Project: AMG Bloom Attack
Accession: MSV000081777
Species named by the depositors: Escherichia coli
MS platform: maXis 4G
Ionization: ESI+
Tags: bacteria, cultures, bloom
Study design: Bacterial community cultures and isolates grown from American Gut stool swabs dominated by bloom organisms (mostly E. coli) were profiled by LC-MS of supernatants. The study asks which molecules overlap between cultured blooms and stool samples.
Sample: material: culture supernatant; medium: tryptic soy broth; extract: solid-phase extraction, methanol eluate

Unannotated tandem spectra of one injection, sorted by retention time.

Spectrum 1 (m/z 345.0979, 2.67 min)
> 86.0654: 33
> 95.0261: 3
> 110.0315: 88
> 111.0316: 7
> 116.0283: 49
> 128.0625: 2
> 138.0165: 4
> 147.0238: 3
> 148.0237: 5
> 166.0004: 11
> 178.0712: 29
> 179.0765: 2
> 183.0827: 11
> 206.0529: 3
> 211.0687: 11
> 217.0740: 6
> 223.0767: 46
> 224.0805: 3
> 227.0228: 2
> 227.0917: 4
> 228.1012: 2
> 229.0734: 52
> 230.0740: 8
> 231.0642: 2
> 233.0602: 4
> 234.0384: 7
> 244.0421: 6
> 251.0607: 100
> 252.0659: 14
> 255.0762: 3
> 279.0470: 2
> 296.1198: 3
> 319.0989: 5
> 324.1104: 4
> 330.0837: 2
> 343.0389: 2

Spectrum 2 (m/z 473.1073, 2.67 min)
> 86.0652: 3
> 120.0375: 10
> 183.0849: 3
> 217.0560: 19
> 229.0732: 100
> 230.0764: 11
> 245.0423: 12
> 246.0437: 2
> 376.0899: 9
> 473.1080: 8

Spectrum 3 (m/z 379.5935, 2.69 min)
> 84.0175: 11
> 86.0700: 19
> 102.0225: 56
> 110.0370: 16
> 116.0355: 18
> 118.0503: 86
> 120.0451: 46
> 141.0585: 12
> 143.0746: 57
> 147.0303: 7
> 169.0463: 10
> 169.0819: 17
> 171.0608: 40
> 183.0577: 19
> 185.1102: 6
> 194.0632: 14
> 197.0694: 6
> 199.0475: 28
> 217.0680: 100
> 218.0716: 8
> 227.0338: 63
> 229.0486: 49
> 229.0845: 14
> 244.0572: 14
> 245.0542: 82
> 246.0565: 8
> 247.0554: 6
> 253.0790: 9
> 268.0845: 55
> 269.0895: 10
> 298.0576: 8
> 316.0681: 13
> 326.0678: 21
> 344.0784: 74
> 345.0769: 16
> 374.0614: 6

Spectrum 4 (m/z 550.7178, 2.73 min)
> 86.0841: 3
> 116.0544: 3
> 120.0639: 4
> 127.0683: 5
> 133.0421: 4
> 136.0567: 28
> 137.0587: 3
> 155.0604: 20
> 183.1244: 9
> 213.0582: 10
> 217.1041: 14
> 230.0821: 100
> 231.0849: 11
> 235.1118: 16
> 236.1137: 2
> 240.1391: 4
> 245.0947: 8
> 252.0999: 5
> 263.1028: 7
> 337.1777: 13
> 360.1431: 4
> 365.1683: 18
> 366.1713: 4
> 399.1499: 4

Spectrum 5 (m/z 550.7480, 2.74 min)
> 86.0889: 3
> 116.0601: 3
> 120.0708: 5
> 127.0760: 4
> 133.0495: 5
> 136.0641: 23
> 155.0684: 16
> 183.1347: 9
> 213.0696: 10
> 217.1165: 13
> 229.1342: 2
> 230.0948: 100
> 231.0960: 13
> 235.1248: 17
> 236.1278: 3
> 240.1517: 2
> 245.1068: 7
> 252.1145: 3
> 263.1170: 8
> 337.1956: 14
> 338.1986: 3
> 360.1624: 4
> 365.1892: 20
> 366.1928: 4
> 399.1690: 3

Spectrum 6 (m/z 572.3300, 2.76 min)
> 86.0934: 8
> 98.0571: 8
> 110.0683: 6
> 116.0664: 15
> 120.0767: 31
> 126.0514: 8
> 127.0833: 5
> 136.0719: 4
> 167.1130: 6
> 169.0916: 4
> 169.1296: 32
> 181.1298: 6
> 183.1466: 4
> 187.1028: 14
> 195.1095: 9
> 197.1234: 54
> 198.1242: 4
> 215.1357: 5
> 217.1279: 36
> 218.1319: 5
> 226.1134: 4
> 229.1493: 11
> 230.1078: 15
> 245.1208: 16
> 263.1320: 8
> 279.1621: 15
> 294.1717: 5
> 342.1682: 6
> 360.1822: 4
> 362.1988: 6
> 376.2139: 27
> 377.2185: 8
> 441.2357: 9
> 473.2646: 100
> 474.2666: 22
> 572.3300: 88

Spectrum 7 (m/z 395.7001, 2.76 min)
> 86.0932: 33
> 110.0644: 10
> 116.0682: 27
> 119.0468: 8
> 120.0562: 8
> 120.0781: 52
> 130.0596: 13
> 136.0712: 100
> 145.0716: 23
> 155.0764: 31
> 156.0769: 9
> 157.0678: 8
> 168.0730: 7
> 169.1242: 9
> 182.0771: 8
> 183.0858: 9
> 183.1442: 7
> 197.1229: 12
> 203.0765: 21
> 217.0925: 36
> 217.1269: 39
> 218.1282: 11
> 229.0909: 20
> 229.1489: 65
> 230.1519: 8
> 233.1246: 21
> 237.1292: 16
> 245.1244: 30
> 261.1093: 16
> 286.1748: 8
> 302.1396: 8
> 318.1337: 11
> 350.2029: 10
> 376.1815: 10
> 383.2242: 15
> 394.1702: 13

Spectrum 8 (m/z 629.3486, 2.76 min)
> 86.0925: 16
> 116.0661: 12
> 120.0773: 15
> 127.0834: 41
> 155.0774: 52
> 169.1276: 8
> 173.1234: 7
> 183.1441: 35
> 211.1390: 19
> 213.1179: 14
> 215.1336: 15
> 217.1277: 47
> 218.1334: 8
> 229.1483: 95
> 230.1088: 15
> 230.1526: 9
> 244.1225: 9
> 245.1204: 12
> 254.1434: 9
> 259.1480: 7
> 284.1289: 11
> 285.1290: 8
> 286.1644: 7
> 300.1802: 7
> 302.1407: 14
> 326.2000: 7
> 328.2148: 52
> 329.2141: 10
> 373.2121: 32
> 383.2179: 25
> 399.1985: 7
> 401.2071: 19
> 473.2668: 9
> 512.2754: 9
> 627.3337: 41
> 629.3492: 100

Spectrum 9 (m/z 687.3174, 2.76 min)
> 86.0931: 16
> 116.0682: 5
> 120.0759: 13
> 127.0816: 7
> 128.0785: 9
> 136.0733: 5
> 155.0778: 9
> 156.0732: 5
> 169.1265: 8
> 181.0910: 9
> 183.1430: 8
> 185.0900: 7
> 199.1024: 7
> 207.1025: 7
> 211.1412: 6
> 212.0952: 9
> 215.1338: 8
> 217.0775: 11
> 217.1275: 11
> 218.0877: 13
> 227.0956: 6
> 229.1484: 100
> 230.1062: 12
> 230.1505: 14
> 244.1253: 9
> 245.1229: 5
> 247.1113: 6
> 265.1209: 5
> 280.1559: 7
> 309.1358: 6
> 331.1695: 15
> 359.1611: 5
> 393.2393: 7
> 440.2399: 10
> 684.3564: 18
> 685.3521: 91

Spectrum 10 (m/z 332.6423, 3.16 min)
> 86.0997: 63
> 99.0792: 20
> 123.0667: 22
> 123.1004: 19
> 131.0522: 23
> 155.0276: 21
> 168.0620: 21
> 170.0934: 18
> 172.9473: 23
> 176.0126: 28
> 188.1158: 22
> 193.1426: 19
> 195.1393: 20
> 201.0965: 26
> 201.1209: 20
> 206.0602: 19
> 219.0690: 19
> 232.1163: 20
> 234.1449: 32
> 236.0295: 30
> 245.1050: 20
> 247.1119: 18
> 262.8435: 18
> 263.0971: 21
> 270.0901: 20
> 270.1177: 100
> 271.2386: 20
> 279.0464: 30
> 282.1071: 21
> 284.2510: 25
> 293.1129: 20
> 294.1138: 19
> 319.1491: 60
> 323.1304: 20
> 329.0861: 23
> 331.1371: 19

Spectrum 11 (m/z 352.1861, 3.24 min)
> 84.0447: 2
> 120.0805: 3
> 123.0535: 11
> 137.1046: 5
> 138.0919: 2
> 150.0627: 3
> 161.1049: 2
> 167.1163: 5
> 179.1182: 40
> 180.1154: 3
> 194.1164: 5
> 199.0826: 2
> 222.1089: 2
> 235.0503: 3
> 235.1073: 100
> 236.1093: 9
> 279.2025: 2
> 305.2071: 2
> 352.1864: 36

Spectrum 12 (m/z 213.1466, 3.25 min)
> 81.0675: 7
> 84.9564: 13
> 116.0615: 5
> 125.9827: 6
> 126.0563: 5
> 126.0917: 7
> 132.1160: 5
> 138.1264: 4
> 149.9367: 4
> 154.0614: 5
> 161.9979: 5
> 170.0932: 6
> 171.1480: 7
> 172.9569: 6
> 184.1470: 7
> 187.1201: 6
> 195.0101: 8
> 195.0806: 8
> 209.0645: 8
> 211.1422: 6
> 213.1443: 100
